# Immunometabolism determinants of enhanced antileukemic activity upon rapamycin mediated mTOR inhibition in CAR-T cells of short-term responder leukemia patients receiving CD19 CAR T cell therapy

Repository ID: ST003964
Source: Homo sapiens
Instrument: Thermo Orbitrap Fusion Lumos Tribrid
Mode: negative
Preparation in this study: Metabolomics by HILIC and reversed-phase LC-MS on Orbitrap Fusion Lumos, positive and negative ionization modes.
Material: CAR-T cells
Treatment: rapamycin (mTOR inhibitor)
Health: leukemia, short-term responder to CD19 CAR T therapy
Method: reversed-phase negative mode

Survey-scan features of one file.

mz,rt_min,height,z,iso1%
178.9934,16.13,3.0e5,-,-
494.9904,16.13,2.8e5,-,-
579.0084,16.13,2.7e5,-,-
536.9992,16.13,2.6e5,-,-
632.9989,16.13,2.3e5,-,-
562.9955,16.13,2.0e5,-,-
295.0188,16.14,2.3e5,-,-
757.0477,16.14,2.3e5,-,-
274.9937,16.15,5.7e5,-,-
173.0031,16.15,3.2e5,-,-
504.9930,16.15,2.6e5,-,-
368.9810,16.15,2.5e5,-,-
521.0435,16.15,2.5e5,-,-
775.0375,16.15,2.3e5,-,-
327.0251,16.15,2.2e5,-,-
438.0268,16.15,2.0e5,-,-
261.0158,16.15,1.9e5,-,-
451.0391,16.16,7.5e5,-,-
218.9884,16.16,4.3e5,-,-
683.0321,16.16,4.0e5,-,-
747.0442,16.16,2.7e5,-,-
374.0138,16.16,2.2e5,-,-
375.0261,16.17,2.2e5,-,-
256.9853,16.18,3.8e5,-,-
525.0559,16.18,2.7e5,-,-
599.0148,16.18,2.5e5,-,-
495.0457,16.18,2.3e5,-,-
186.9988,16.19,3.6e5,-,-
392.0045,16.20,2.6e5,-,-
334.9770,16.20,2.4e5,-,-
509.4208,16.20,2.2e5,-,-
424.0113,16.20,2.1e5,-,-
575.0350,16.21,2.5e5,-,-
182.9849,16.21,2.1e5,-,-
102.9320,16.21,2.0e5,-,-
149.0030,16.21,1.8e5,-,-
531.0467,16.23,1.9e5,-,-
765.0323,16.29,1.9e5,-,-
438.0267,16.29,1.7e5,-,-
441.0365,16.30,2.3e5,-,-
525.0556,16.30,1.7e5,-,-
593.0253,16.31,2.3e5,-,-
416.9809,16.31,2.0e5,-,-
327.0250,16.31,2.0e5,-,-
521.0435,16.31,1.8e5,-,-
793.0282,16.32,2.4e5,-,-
523.0401,16.32,1.9e5,-,-
591.5721,16.33,2.7e5,-,-
515.0337,16.33,2.1e5,-,-
338.9885,16.34,6.6e5,-,-
392.0044,16.34,3.0e5,-,-
309.1742,16.34,4.8e5,-,-
359.0131,16.34,4.8e5,-,-
697.0119,16.34,2.9e5,-,-
625.0122,16.34,2.6e5,-,-
541.0503,16.34,2.4e5,-,-
553.0315,16.34,2.3e5,-,-
584.9985,16.34,2.1e5,-,-
571.0406,16.34,2.1e5,-,-
725.0405,16.34,2.1e5,-,-
116.9958,16.34,1.8e5,-,-
254.9865,16.35,6.9e5,-,-
224.9971,16.35,2.4e5,-,-
472.9866,16.35,2.1e5,-,-
313.0786,16.36,5.9e5,-,-
165.0409,16.36,4.4e5,-,-
655.1587,16.36,4.0e5,-,-
627.0288,16.36,2.9e5,-,-
656.1596,16.37,3.1e5,-,-
665.0056,16.37,2.7e5,-,-
239.0597,16.37,2.6e5,-,-
609.0177,16.37,2.5e5,-,-
615.0461,16.40,2.3e5,-,-
474.9835,16.40,2.3e5,-,-
599.0152,16.40,2.2e5,-,-
719.0138,16.40,2.2e5,-,-
294.9829,16.41,4.0e5,-,-
216.9895,16.41,2.3e5,-,-
276.9913,16.42,6.2e5,-,-
258.9812,16.42,4.6e5,-,-
525.0372,16.42,2.0e5,-,-
164.9969,16.43,2.2e5,-,-
238.0721,16.44,2.8e5,-,-
765.0347,16.44,2.0e5,-,-
665.0052,16.45,2.6e5,-,-
171.0074,16.45,2.1e5,-,-
497.4211,16.46,2.8e5,-,-
504.9929,16.47,3.0e5,-,-
326.1877,16.48,5.3e5,-,-
128.9968,16.48,3.2e5,-,-
377.0037,16.49,7.3e5,-,-
733.0283,16.49,3.3e5,-,-
142.9926,16.49,2.7e5,-,-
212.9977,16.49,2.2e5,-,-
438.9838,16.49,2.1e5,-,-
354.9834,16.50,7.2e5,-,-
553.0122,16.50,5.2e5,-,-
519.0085,16.50,4.9e5,-,-
270.9813,16.50,4.1e5,-,-
406.0203,16.50,2.4e5,-,-
